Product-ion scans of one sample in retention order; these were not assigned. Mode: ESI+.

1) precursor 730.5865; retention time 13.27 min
182.9682 (98); 184.0763 (707); 247.2486 (154); 248.2498 (83); 281.0062 (93); 294.3191 (90); 307.3100 (132); 308.2982 (121); 339.2948 (1000); 340.2986 (395); 341.3028 (138); 376.0591 (89); 392.2991 (213); 393.3020 (85); 464.2246 (98); 556.1069 (94); 561.5392 (85); 589.5609 (93)

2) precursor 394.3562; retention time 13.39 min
129.1275 (6); 134.0998 (166); 135.1032 (10); 308.2395 (5); 322.2601 (49); 323.2680 (59); 324.2721 (9); 331.9008 (5); 336.3590 (5); 394.3566 (1000)

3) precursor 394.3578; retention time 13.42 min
134.0998 (161); 135.1032 (14); 282.2288 (5); 322.2607 (43); 323.2679 (40); 324.2709 (9); 394.3576 (1000)

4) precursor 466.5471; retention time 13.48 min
113.0000 (159); 116.9880 (137); 127.1163 (96); 161.1341 (118); 171.0055 (98); 182.9028 (105); 259.8954 (109); 269.1021 (98); 279.1294 (104); 285.2365 (102); 294.3308 (105); 299.9753 (122); 341.2148 (170); 342.1996 (102); 351.3087 (107); 375.2574 (100); 409.4289 (96); 466.5467 (1000)

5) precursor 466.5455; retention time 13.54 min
51.9928 (102); 124.0909 (99); 130.1030 (94); 134.1126 (130); 199.9578 (92); 202.1085 (92); 208.1295 (96); 213.0476 (94); 247.0726 (94); 270.3194 (111); 281.1088 (121); 294.3225 (111); 295.3315 (99); 314.2457 (125); 329.1873 (109); 338.2321 (109); 382.3017 (101); 466.5469 (1000)

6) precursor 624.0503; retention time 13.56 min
331.9616 (21); 393.9807 (38); 413.9884 (24); 415.9821 (21); 456.0005 (21); 476.0051 (33); 478.0022 (47); 540.0197 (126); 558.0314 (51); 622.0463 (1000); 624.0490 (26)

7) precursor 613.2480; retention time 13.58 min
97.0604 (29); 115.0781 (32); 184.9029 (29); 189.1067 (27); 226.0470 (31); 273.2986 (33); 275.0661 (33); 279.1493 (36); 279.1792 (38); 282.8245 (26); 337.1257 (28); 342.7881 (34); 347.0520 (43); 531.9814 (28); 546.4144 (26); 555.4892 (26); 565.2860 (27); 613.2478 (1000)

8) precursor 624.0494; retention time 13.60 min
331.9625 (25); 393.9816 (33); 456.0014 (28); 476.0068 (33); 478.0026 (73); 540.0203 (140); 558.0296 (53); 622.0466 (1000); 624.0524 (30)

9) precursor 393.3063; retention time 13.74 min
111.1205 (307); 125.0490 (326); 134.0977 (1000); 135.1039 (248); 149.0230 (449); 163.0391 (316); 163.9897 (248); 167.0123 (261); 168.0466 (349); 169.9847 (321); 172.9991 (266); 174.9944 (284); 322.2574 (399); 323.2604 (381); 349.2574 (257); 391.2118 (280); 391.3902 (252); 393.3028 (803)

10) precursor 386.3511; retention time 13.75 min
111.1226 (73); 140.0488 (61); 149.1354 (57); 163.1508 (58); 167.9925 (60); 175.1470 (57); 195.2354 (64); 205.0205 (65); 221.7926 (53); 234.8843 (60); 254.1582 (55); 254.2501 (70); 272.2109 (60); 272.2502 (64); 303.3066 (73); 329.0130 (66); 384.3242 (54); 386.3483 (1000)

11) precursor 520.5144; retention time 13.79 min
107.9696 (49); 109.0982 (45); 135.0840 (49); 162.9105 (40); 167.0054 (47); 184.8954 (49); 217.2549 (41); 252.2688 (156); 253.3038 (47); 258.8257 (40); 263.1512 (46); 264.2710 (1000); 265.2740 (355); 279.1087 (43); 282.2822 (251); 313.9597 (41); 518.4600 (63); 520.5104 (60)

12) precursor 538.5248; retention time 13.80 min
252.2715 (120); 253.2761 (20); 264.2722 (1000); 265.2748 (181); 282.2821 (150); 283.2853 (30); 520.5126 (24)

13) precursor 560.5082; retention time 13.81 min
185.8908 (111); 204.1484 (115); 221.0567 (104); 232.9028 (114); 256.1623 (85); 283.0444 (98); 284.8163 (146); 286.8191 (145); 295.1363 (96); 306.0294 (78); 355.1777 (101); 358.2035 (98); 381.1082 (98); 511.4619 (83); 512.4604 (80); 529.3134 (96); 557.4036 (93); 560.5080 (1000)

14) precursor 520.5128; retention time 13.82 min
107.9649 (24); 129.0801 (28); 162.1064 (25); 226.2398 (29); 237.9921 (30); 241.0376 (24); 252.2687 (109); 252.3038 (35); 253.2700 (25); 256.2652 (38); 264.2700 (1000); 265.2718 (145); 282.2818 (182); 283.2861 (60); 284.2903 (35); 351.2496 (37); 484.2651 (29); 502.5054 (34)

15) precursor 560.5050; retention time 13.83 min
107.9793 (95); 158.9708 (124); 170.0987 (88); 196.8661 (110); 200.0527 (97); 218.9211 (97); 307.8735 (106); 319.1249 (91); 334.2965 (126); 373.2274 (119); 377.7223 (115); 392.8680 (99); 420.3442 (101); 512.2418 (93); 553.5452 (130); 556.6548 (95); 558.4149 (90); 560.5059 (1000)

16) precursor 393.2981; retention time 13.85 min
129.8348 (351); 134.1000 (567); 135.1150 (399); 158.9976 (372); 168.0354 (372); 184.0749 (365); 185.1228 (432); 189.0022 (493); 190.0887 (385); 191.0216 (351); 191.1178 (419); 215.0259 (628); 230.1333 (507); 248.1678 (358); 322.2537 (372); 350.3432 (351); 380.2512 (385); 393.3022 (1000)

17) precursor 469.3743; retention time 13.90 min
165.0709 (150); 169.0246 (167); 178.1481 (142); 189.0903 (147); 200.0329 (170); 209.0326 (140); 275.0929 (142); 287.1698 (693); 288.1755 (231); 297.3405 (142); 301.2159 (221); 318.2366 (182); 325.8810 (155); 386.1541 (145); 387.3541 (145); 466.5200 (307); 467.5323 (342); 469.3744 (1000)

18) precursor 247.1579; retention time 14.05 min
56.9066 (76); 103.1192 (119); 107.0574 (81); 124.0821 (1000); 125.0871 (76); 140.0740 (105); 147.0831 (68); 148.0797 (336); 148.1239 (84); 149.0816 (94); 149.1029 (108); 150.0607 (89); 152.1155 (63); 161.1422 (54); 165.1117 (95); 166.0899 (68); 231.0850 (57); 232.1892 (78)

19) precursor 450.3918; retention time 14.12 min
134.0997 (97); 153.0110 (92); 184.8832 (85); 190.1570 (85); 212.1389 (81); 214.1267 (88); 256.3026 (92); 259.1234 (88); 282.8101 (83); 313.1737 (83); 317.0090 (125); 338.1491 (83); 350.2703 (94); 381.1674 (92); 393.1939 (107); 447.3706 (109); 448.2604 (101); 450.3930 (1000)

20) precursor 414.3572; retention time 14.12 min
106.0603 (90); 134.0099 (49); 137.0529 (60); 156.0875 (52); 158.9564 (72); 162.8975 (51); 173.0778 (53); 201.8813 (59); 244.1603 (49); 245.0992 (55); 245.1676 (45); 262.1688 (66); 299.2236 (51); 325.1831 (46); 411.4569 (50); 412.4413 (56); 412.4816 (50); 414.3573 (1000)

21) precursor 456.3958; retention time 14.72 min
145.8941 (92); 162.0462 (104); 182.0828 (141); 184.8876 (94); 185.8897 (92); 185.9819 (111); 189.8784 (107); 216.0502 (97); 218.0265 (97); 232.0030 (99); 306.0929 (92); 318.2083 (89); 343.1966 (142); 392.1006 (114); 453.3828 (104); 454.3822 (112); 454.4882 (99); 456.3963 (1000)

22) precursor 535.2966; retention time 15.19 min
113.1245 (102); 144.0302 (104); 181.0494 (94); 184.9156 (140); 201.0519 (108); 235.8065 (98); 252.9147 (104); 274.0866 (115); 343.2056 (98); 367.1676 (104); 401.1586 (92); 419.0539 (92); 465.0761 (92); 494.2307 (94); 533.2753 (104); 533.3491 (96); 533.4423 (98); 535.2959 (1000)

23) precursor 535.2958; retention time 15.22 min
144.1661 (92); 148.0245 (103); 158.9516 (146); 162.0490 (88); 163.0221 (86); 183.0553 (94); 184.8724 (84); 228.0902 (86); 231.0416 (119); 254.9102 (165); 255.0435 (90); 317.1495 (84); 324.9813 (105); 401.1344 (86); 460.7436 (88); 511.7310 (103); 532.8209 (100); 535.2979 (1000)

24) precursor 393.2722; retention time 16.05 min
120.9846 (165); 152.9804 (129); 156.9666 (135); 158.9533 (1000); 170.9881 (112); 188.9960 (106); 190.8895 (110); 192.1212 (133); 206.1036 (102); 212.9946 (151); 217.0810 (122); 252.0786 (141); 261.1208 (125); 268.0429 (106); 280.0823 (104); 313.1451 (110); 337.2790 (131); 393.2705 (188)

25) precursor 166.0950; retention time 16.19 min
86.8718 (132); 97.0704 (83); 107.0597 (259); 118.0437 (81); 118.9634 (84); 119.0891 (84); 122.0575 (80); 123.0874 (95); 123.9977 (73); 124.0597 (73); 124.0853 (1000); 125.0909 (155); 126.1094 (87); 131.0589 (77); 131.0749 (73); 136.0875 (80); 137.1004 (101); 149.9274 (72)

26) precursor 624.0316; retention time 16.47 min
393.9696 (26); 413.9753 (20); 455.9868 (20); 475.9935 (32); 477.9886 (46); 540.0049 (111); 558.0162 (40); 622.0294 (1000); 624.0331 (29)

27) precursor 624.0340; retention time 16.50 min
331.9535 (20); 393.9703 (25); 413.9768 (23); 455.9853 (23); 475.9929 (37); 477.9883 (54); 540.0046 (124); 558.0146 (39); 622.0289 (1000); 624.0330 (24)

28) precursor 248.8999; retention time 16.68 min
110.0057 (107); 115.9584 (1000); 124.0847 (132); 127.8622 (99); 128.9547 (88); 132.9993 (92); 133.9709 (186); 137.9668 (88); 138.9630 (124); 140.9949 (96); 174.8996 (118); 178.9352 (113); 190.9163 (95); 192.9100 (149); 196.9298 (95); 201.8583 (88); 208.9485 (113); 229.9813 (106)

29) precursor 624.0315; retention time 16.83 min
393.9684 (28); 455.9857 (25); 475.9918 (29); 477.9876 (50); 540.0046 (101); 558.0146 (36); 622.0288 (1000); 624.0320 (23)

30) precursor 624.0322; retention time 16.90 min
393.9693 (29); 413.9754 (24); 415.9706 (23); 455.9865 (21); 475.9912 (27); 477.9874 (54); 540.0062 (112); 558.0145 (40); 622.0289 (1000); 624.0308 (23)

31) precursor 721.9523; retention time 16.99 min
102.0632 (149); 103.1242 (190); 152.0553 (154); 202.9749 (176); 216.9030 (163); 226.8927 (171); 411.8737 (156); 465.1878 (178); 497.7065 (151); 516.9033 (161); 556.1243 (161); 560.9836 (149); 562.0006 (154); 681.9636 (178); 682.9773 (159); 701.9559 (1000); 702.9707 (263); 705.0908 (149)

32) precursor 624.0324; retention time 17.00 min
393.9696 (29); 455.9861 (23); 475.9920 (30); 477.9882 (45); 540.0052 (106); 558.0154 (38); 622.0289 (1000)

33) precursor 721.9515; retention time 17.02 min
188.1414 (107); 217.8790 (102); 225.0730 (109); 253.9129 (120); 264.8977 (109); 336.7974 (175); 340.8449 (110); 435.1846 (114); 460.7740 (114); 579.0143 (109); 592.1795 (130); 622.0284 (284); 644.0424 (195); 661.9218 (127); 666.3015 (140); 681.9470 (197); 701.9601 (1000); 711.9518 (235)

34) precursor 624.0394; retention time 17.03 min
393.9745 (31); 413.9811 (21); 455.9923 (24); 475.9998 (33); 477.9947 (52); 540.0124 (126); 558.0223 (46); 622.0372 (1000); 624.0396 (26)

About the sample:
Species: Homo sapiens
Mass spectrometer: maXis
Sample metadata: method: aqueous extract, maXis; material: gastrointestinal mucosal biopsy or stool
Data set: Human dataset
MassIVE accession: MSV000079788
